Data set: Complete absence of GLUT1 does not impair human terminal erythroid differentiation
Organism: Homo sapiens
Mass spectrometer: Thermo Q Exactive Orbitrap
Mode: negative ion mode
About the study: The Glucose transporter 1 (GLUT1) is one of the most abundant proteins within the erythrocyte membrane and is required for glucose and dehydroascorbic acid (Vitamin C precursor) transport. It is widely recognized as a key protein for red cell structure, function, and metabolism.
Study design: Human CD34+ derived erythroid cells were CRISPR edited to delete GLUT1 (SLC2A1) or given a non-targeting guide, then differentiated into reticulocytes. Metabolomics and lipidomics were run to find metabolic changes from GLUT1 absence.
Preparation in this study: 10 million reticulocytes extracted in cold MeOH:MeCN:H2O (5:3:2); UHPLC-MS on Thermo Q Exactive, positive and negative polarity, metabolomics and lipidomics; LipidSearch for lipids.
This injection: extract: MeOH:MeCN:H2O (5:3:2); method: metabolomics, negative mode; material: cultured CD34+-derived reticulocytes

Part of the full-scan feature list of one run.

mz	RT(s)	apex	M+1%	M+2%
146.9646	112	6.4e4	-	-
540.3301	113	3.3e5	30	6
237.0978	113	7.1e4	-	-
345.0496	113	6.2e4	14	-
211.0968	113	5.5e4	11	-
239.0917	113	5.2e4	-	-
265.1475	113	3.2e6	13	4
297.1525	113	2.5e6	17	4
138.0182	113	1.5e5	6	-
365.1400	113	1.4e5	-	-
333.1351	113	1.1e5	-	-
378.2411	113	7.2e4	21	-
243.1597	113	5.2e4	-	-
321.1738	114	8.8e4	-	-
417.2282	114	6.4e4	23	-
311.1683	114	5.2e6	18	4
379.1557	114	2.3e5	16	-
221.1174	114	2.0e5	13	-
279.1632	114	1.5e5	-	-
411.0934	114	1.3e5	27	-
369.1268	114	7.1e4	-	-
396.1455	114	6.9e4	-	-
197.8069	114	6.6e4	-	-
195.8098	114	5.2e4	-	-
309.1737	115	8.1e5	15	-
566.3456	115	8.6e4	30	-
325.1838	116	4.3e6	20	4
353.1999	116	4.0e5	17	-
393.1714	116	1.3e5	23	-
425.1092	116	1.2e5	30	-
162.0547	116	8.8e4	-	-
659.1704	116	6.3e4	50	-
152.0339	116	6.2e4	-	-
397.2259	116	2.8e5	17	-
441.2521	116	1.6e5	25	-
213.1488	116	7.9e4	13	-
323.1895	116	6.1e4	-	-
509.2877	116	6.0e4	29	-
199.1330	116	5.2e4	-	-
485.2785	117	8.3e4	-	-
407.1869	117	7.6e4	16	-
339.1994	117	2.5e6	21	4
599.3195	117	8.2e5	32	7
117.9271	117	1.6e5	-	-
439.1247	117	7.0e4	29	-
307.1944	117	6.1e4	-	-
293.1755	118	4.7e6	19	2
473.2819	118	7.2e5	31	6
236.1047	118	5.7e5	12	-
221.1539	118	3.6e5	15	-
337.2051	118	2.3e5	18	-
329.1521	118	1.4e5	18	29
524.2986	118	1.4e5	32	-
356.1712	118	1.3e5	22	-
361.1629	118	1.2e5	20	-
220.1459	118	9.5e4	-	-
387.2861	118	5.8e4	-	-
297.0467	118	5.7e5	-	-
464.3139	118	1.8e5	27	5
381.2313	118	1.7e5	20	-
298.0456	118	1.1e5	-	-
299.0434	118	7.7e4	-	-
277.1804	118	5.4e4	21	-
425.2575	119	9.1e4	-	-
114.9325	119	8.2e4	-	-
315.0575	119	6.7e4	-	-
321.2101	119	6.3e4	-	-
666.0591	119	6.5e5	46	14
351.0722	119	2.1e5	17	-
622.3357	119	6.6e4	27	-
215.0505	119	6.1e4	16	-
469.2831	119	5.4e4	-	-
489.2768	120	7.0e4	-	-
291.0692	120	4.8e6	16	4
248.0140	120	7.0e4	-	-
224.0272	120	1.2e6	9	8
788.5441	120	1.2e6	47	13
804.5754	120	2.1e5	50	13
143.1063	120	1.5e5	-	-
808.5126	120	8.7e4	34	-
830.5908	120	7.9e4	49	-
760.5135	120	6.9e4	49	14
213.0548	120	6.6e4	-	-
832.6059	120	5.6e4	54	18
74.9893	120	5.4e4	-	-
239.0590	121	1.5e7	2	10
223.0275	121	9.2e6	3	10
240.0579	121	1.9e6	11	7
810.5282	121	2.3e5	48	-
834.5286	121	1.8e5	45	21
91.0206	121	1.4e5	-	-
814.5599	121	8.1e4	55	-
285.0647	121	7.5e4	-	-
243.0528	121	5.6e4	-	-
395.2433	122	1.6e6	24	4
431.2200	122	3.0e5	25	34
458.2392	122	1.5e5	22	-
465.3036	122	8.7e5	31	-
393.2281	122	5.8e4	20	-
223.1332	123	2.8e5	14	-
239.1282	123	1.8e5	12	-
365.1636	123	1.4e5	-	-
195.1380	123	8.1e4	-	-
89.0227	123	7.8e4	-	-
249.1490	124	6.7e4	-	-
371.0654	124	5.1e5	28	16
167.0188	124	7.7e4	-	-
211.1330	125	7.7e4	11	-
157.1220	125	2.6e5	10	-
194.0811	125	1.3e5	15	-
446.1698	125	5.6e4	29	-
277.1803	125	2.3e7	19	2
377.1056	125	1.5e5	-	-
685.4531	125	1.2e5	49	18
419.1509	125	7.5e4	20	42
345.1678	125	6.4e4	23	-
275.1650	126	1.1e5	-	-
293.1754	126	7.8e4	20	-
225.1489	127	1.7e5	16	-
137.8904	127	5.5e4	-	-
313.0781	127	2.2e7	21	13
91.0204	127	6.5e6	2	4
297.0467	127	4.8e6	-	-
298.0457	127	8.9e5	-	-
299.0434	127	6.0e5	12	5
316.0741	127	4.5e5	7	-
74.9891	127	4.3e5	-	-
92.0200	127	3.3e5	-	-
349.0548	127	1.9e5	23	47
317.0710	127	1.5e5	-	-
359.0836	127	1.2e5	16	17
92.9997	127	8.1e4	-	-
901.5446	127	6.3e4	50	30
150.8882	129	7.0e4	-	-
171.1378	129	3.6e5	11	-
241.0384	129	6.7e4	-	-
271.2275	130	4.7e5	18	-
269.2119	131	4.8e5	17	-
500.2778	131	7.2e4	33	-
351.2024	132	9.1e5	18	6
411.1691	132	1.4e5	-	-
599.3584	132	4.6e5	36	8
635.3351	132	9.1e4	36	28
857.5177	132	5.6e4	57	-
662.3541	132	6.5e4	40	-
233.1540	133	6.5e5	18	-
470.2604	134	1.4e5	29	-
165.0395	134	5.9e7	4	7
149.0081	134	8.9e6	3	6
166.0391	134	5.9e6	6	3
150.0077	134	9.3e5	7	4
453.2704	134	6.9e5	28	-
423.0734	134	3.4e5	35	52
74.9891	134	3.2e5	-	-
91.0203	134	2.6e5	3	-
433.1020	134	2.1e5	32	15
185.1535	134	1.1e5	-	-
225.0612	134	1.1e5	-	-
389.2739	134	8.5e4	24	-
112.9840	134	7.2e4	-	-
883.5337	134	6.6e4	49	-
211.0453	134	6.4e4	-	-
408.2674	134	5.8e4	-	-
387.0967	134	3.3e5	32	21
169.0335	134	6.1e4	-	-
539.3375	135	5.7e4	32	-
305.1970	136	8.5e5	-	-
429.2126	136	5.2e5	31	5
443.2416	136	2.5e5	-	-
365.2180	136	2.2e5	-	-
445.2382	136	9.7e4	-	-
507.1897	136	7.3e4	39	-
307.1936	136	5.3e4	-	-
205.1588	137	8.8e5	15	-
91.0203	137	7.9e4	-	-
250.1443	137	3.7e5	18	-
395.2433	138	4.2e5	25	-
306.2004	138	1.1e5	12	-
734.4116	138	8.0e4	37	-
707.3927	138	7.7e4	42	35
539.3376	139	9.7e4	30	-
199.1693	139	1.3e6	12	-
299.2587	139	5.6e5	18	-
529.4651	139	1.1e5	40	-
297.2430	140	5.3e5	22	-
687.4109	141	6.5e4	40	-
89.0227	142	1.1e5	-	-
118.9253	142	9.7e4	-	-
269.2118	142	8.7e4	-	-
115.9191	142	8.4e4	-	-
299.2012	142	6.3e4	-	-
341.1735	142	7.4e4	17	-
225.1852	142	7.3e4	-	-
375.2931	143	4.8e6	23	3
467.2859	143	1.8e5	-	-
449.2939	143	1.2e5	-	-
561.1581	143	9.5e4	42	-
407.2648	143	2.1e5	-	-
403.3244	143	6.2e4	26	-
727.4426	143	5.7e4	49	-
